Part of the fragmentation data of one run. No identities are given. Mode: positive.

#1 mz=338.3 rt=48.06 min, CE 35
321.3;100 | 303.3;68 | 240.3;7 | 163.2;6 | 268.3;6 | 254.3;5 | 149.2;5 | 198.2;5 | 212.3;5 | 226.4;5 | 135.2;4 | 282.4;4 | 177.3;4 | 184.2;4 | 170.3;4 | 191.2;3 | 279.2;3 | 142.2;3 | 111.1;3 | 219.3;3 | 223.1;2 | 205.3;2

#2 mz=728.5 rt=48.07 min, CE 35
709.4;100 | 710.4;97 | 675.3;75 | 424.2;54 | 526.5;50 | 531.5;47 | 499.4;46 | 544.2;40 | 711.3;38 | 545.4;37 | 646.3;26 | 713.0;24 | 692.3;22 | 694.0;20 | 449.6;19 | 442.4;17 | 363.3;17 | 693.3;17 | 641.4;16 | 333.4;16 | 602.3;15 | 662.8;15

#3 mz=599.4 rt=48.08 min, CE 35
581.4;100 | 221.3;18 | 507.5;17 | 391.3;16 | 563.3;15 | 580.7;13 | 233.1;9 | 365.3;8 | 209.2;8 | 543.3;7 | 525.5;7 | 419.4;7 | 499.4;7 | 431.4;7 | 361.3;7 | 291.2;6 | 299.2;6 | 311.3;6 | 287.2;6 | 261.1;5 | 275.3;5 | 443.3;5

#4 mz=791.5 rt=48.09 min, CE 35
628.9;100 | 611.3;74 | 773.3;68 | 467.3;39 | 373.2;33 | 313.3;24 | 772.6;12 | 627.6;10 | 593.4;5 | 771.4;3 | 575.4;3 | 401.0;2 | 592.7;2 | 755.4;2 | 709.3;1 | 484.5;1 | 229.3;1

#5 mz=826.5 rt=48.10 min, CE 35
467.4;100 | 628.9;28 | 611.4;28 | 313.3;23 | 373.2;15 | 628.3;15 | 773.2;9 | 790.6;9 | 791.3;5 | 592.8;4 | 484.6;4 | 789.9;3 | 339.4;2 | 663.2;2 | 593.4;2 | 401.2;1 | 807.5;1 | 485.3;1

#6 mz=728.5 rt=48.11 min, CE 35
710.5;100 | 531.3;87 | 526.4;82 | 499.3;70 | 544.4;65 | 424.3;64 | 709.7;64 | 675.2;58 | 442.2;45 | 678.8;31 | 628.9;23 | 643.0;19 | 659.0;18 | 691.2;17 | 657.5;17 | 481.5;16 | 573.5;15 | 269.5;15 | 309.3;15 | 549.4;14 | 497.3;13 | 684.2;13

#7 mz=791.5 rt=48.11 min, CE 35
774.5;100 | 710.1;65 | 612.6;58 | 761.4;49 | 464.3;48 | 672.3;44 | 629.4;43 | 705.9;38 | 765.5;36 | 746.5;35 | 313.5;34 | 694.4;34 | 630.5;32 | 467.5;28 | 757.8;27 | 739.7;26 | 520.4;23 | 281.2;22 | 732.2;22 | 306.5;21 | 782.9;20 | 662.5;20

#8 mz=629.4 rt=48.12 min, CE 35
611.4;100 | 313.4;31 | 373.3;23 | 467.4;16 | 371.1;14 | 593.5;14 | 355.2;13 | 371.9;10 | 610.5;7 | 224.1;5 | 483.3;5 | 223.3;4 | 597.4;4 | 457.4;4 | 601.4;4 | 445.9;4 | 305.3;3 | 299.2;3 | 421.3;3 | 227.2;3 | 594.5;3 | 337.3;3

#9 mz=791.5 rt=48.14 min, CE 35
628.9;100 | 773.3;69 | 611.3;59 | 467.4;41 | 373.2;28 | 313.3;24 | 772.5;10 | 593.2;9 | 627.8;7 | 575.4;3 | 755.3;3 | 771.4;3 | 754.4;2 | 401.0;2 | 774.5;2 | 737.3;2 | 592.3;2 | 281.2;2 | 676.8;1 | 729.5;1

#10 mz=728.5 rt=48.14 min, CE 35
544.3;100 | 531.3;78 | 710.4;73 | 424.4;63 | 526.3;56 | 693.3;49 | 711.5;45 | 675.3;44 | 499.5;27 | 442.1;26 | 661.3;25 | 683.0;25 | 709.6;18 | 694.4;18 | 631.9;17 | 456.0;16 | 325.3;13 | 641.9;13 | 526.9;12 | 249.2;12 | 545.9;10 | 245.1;10

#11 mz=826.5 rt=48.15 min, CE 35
467.4;100 | 628.8;45 | 611.4;29 | 313.4;23 | 373.2;16 | 790.7;12 | 773.2;9 | 789.8;8 | 808.3;5 | 484.7;4 | 685.5;4 | 593.2;3 | 807.6;3 | 575.2;2 | 339.3;2 | 547.3;2 | 627.6;2 | 483.2;1 | 684.8;1 | 401.4;1 | 671.6;1 | 791.5;1

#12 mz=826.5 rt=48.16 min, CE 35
468.3;100 | 630.1;58 | 467.3;56 | 612.5;51 | 629.3;42 | 791.9;34 | 313.3;26 | 314.4;25 | 611.3;23 | 374.3;20 | 809.2;20 | 484.5;14 | 373.3;14 | 774.1;11 | 594.0;10 | 627.9;10 | 340.4;8 | 665.5;7 | 593.3;6 | 664.6;6 | 767.9;6 | 809.8;5

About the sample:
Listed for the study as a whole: Physcomitrium patens, blank sample
Mass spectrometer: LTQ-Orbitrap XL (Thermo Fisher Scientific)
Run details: tissue: gametophore; treatment: control; strain: Gransden
Data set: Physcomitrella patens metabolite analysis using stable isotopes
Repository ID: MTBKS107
